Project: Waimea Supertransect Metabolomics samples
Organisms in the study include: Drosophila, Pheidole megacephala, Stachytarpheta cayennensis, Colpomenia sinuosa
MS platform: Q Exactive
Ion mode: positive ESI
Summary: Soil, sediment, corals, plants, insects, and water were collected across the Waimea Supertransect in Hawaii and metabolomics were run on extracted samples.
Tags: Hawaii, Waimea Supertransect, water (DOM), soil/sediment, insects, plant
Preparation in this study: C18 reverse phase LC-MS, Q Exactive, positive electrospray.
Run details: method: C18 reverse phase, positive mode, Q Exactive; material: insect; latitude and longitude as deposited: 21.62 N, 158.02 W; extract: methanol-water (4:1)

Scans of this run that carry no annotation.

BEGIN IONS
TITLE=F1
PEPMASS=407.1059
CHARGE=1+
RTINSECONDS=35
184.0731 34
280.0927 7
287.0644 22
407.1063 100
END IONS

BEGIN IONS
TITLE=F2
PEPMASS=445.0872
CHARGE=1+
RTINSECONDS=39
98.9758 22
116.9868 4
144.9810 19
158.9965 100
162.9925 6
176.9711 2
177.0069 21
205.0024 15
219.0177 93
223.0132 3
265.0229 20
279.0065 4
279.0408 18
END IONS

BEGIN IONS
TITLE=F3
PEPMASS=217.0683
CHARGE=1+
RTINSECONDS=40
80.9483 7
84.0818 12
94.8943 5
95.0435 5
106.9335 6
116.0710 10
128.9511 18
139.8993 6
154.0868 14
154.1234 9
156.0414 12
157.0981 7
158.0822 20
182.9463 7
185.0434 8
217.0681 100
END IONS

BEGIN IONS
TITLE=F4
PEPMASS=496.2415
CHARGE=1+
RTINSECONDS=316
124.9379 9
167.9798 33
184.0736 4
185.9909 3
435.1884 100
453.1975 3
496.2411 39
END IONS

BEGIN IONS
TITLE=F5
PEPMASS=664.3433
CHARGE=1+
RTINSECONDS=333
95.0860 6
120.9664 42
138.0524 3
164.0082 23
192.0632 8
206.0190 52
210.0747 10
228.0847 19
242.0190 5
272.0296 5
282.2023 4
290.0398 100
308.0505 15
309.7891 4
309.8214 6
326.0612 93
339.2890 28
395.9949 3
459.2470 22
502.2929 5
628.3201 9
664.3408 17
END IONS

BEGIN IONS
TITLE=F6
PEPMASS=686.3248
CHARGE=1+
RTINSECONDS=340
77.0980 2
124.9380 6
167.9804 8
200.0658 3
209.9887 3
228.0031 4
401.7909 3
463.2195 100
524.2722 15
566.2837 20
686.3252 38
END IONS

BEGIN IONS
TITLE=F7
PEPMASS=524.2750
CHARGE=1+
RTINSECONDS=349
86.0973 3
124.9378 35
142.9482 9
167.9798 58
176.9924 3
184.0733 21
185.0771 7
185.9903 17
186.0782 5
352.2814 2
455.4016 2
463.2200 28
481.2298 14
524.2728 100
END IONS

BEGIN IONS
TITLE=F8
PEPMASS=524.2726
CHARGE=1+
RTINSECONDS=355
124.9379 8
167.9799 30
184.0734 5
185.0774 3
185.9904 3
463.2199 100
524.2730 37
END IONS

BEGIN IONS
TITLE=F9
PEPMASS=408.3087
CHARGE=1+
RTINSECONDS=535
81.0192 81
94.0269 34
95.0349 3
108.0424 9
122.0577 7
136.0735 10
137.0813 2
150.0890 14
151.0966 3
164.1048 18
178.1205 16
192.1358 12
206.1517 13
220.1675 3
221.1750 21
236.1626 6
248.1621 9
250.1778 100
266.1728 27
309.7485 2
362.3029 3
406.2929 5
END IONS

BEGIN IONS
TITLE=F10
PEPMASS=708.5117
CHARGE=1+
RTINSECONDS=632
79.0451 3
171.8251 3
327.0786 14
383.1414 24
439.2047 51
495.2660 100
551.3289 51
607.3901 51
663.4515 34
END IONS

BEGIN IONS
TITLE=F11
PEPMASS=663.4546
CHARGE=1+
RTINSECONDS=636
327.0779 28
383.1409 42
439.2035 59
495.2660 100
551.3292 52
607.3917 26
663.4520 6
END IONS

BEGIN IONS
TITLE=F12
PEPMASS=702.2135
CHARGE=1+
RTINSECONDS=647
91.0579 53
149.0450 13
167.0555 23
223.0638 43
225.0429 34
227.0227 7
268.9785 10
281.0508 12
283.0316 4
285.0097 69
297.0822 8
299.0617 61
303.0208 4
324.9864 5
341.0178 9
342.9972 5
355.0700 100
359.0285 60
371.1013 24
373.0808 5
429.0887 27
445.1201 4
END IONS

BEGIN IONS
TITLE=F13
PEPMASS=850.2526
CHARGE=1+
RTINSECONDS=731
91.0579 38
149.0450 15
167.0563 12
223.0635 15
225.0440 13
239.0964 6
268.9799 9
281.0531 11
285.0098 57
285.0393 4
299.0617 51
303.0227 4
310.0189 4
310.0501 4
342.9993 4
355.0700 100
355.1130 5
359.0287 50
371.1024 12
373.0828 5
415.0387 5
429.0883 17
END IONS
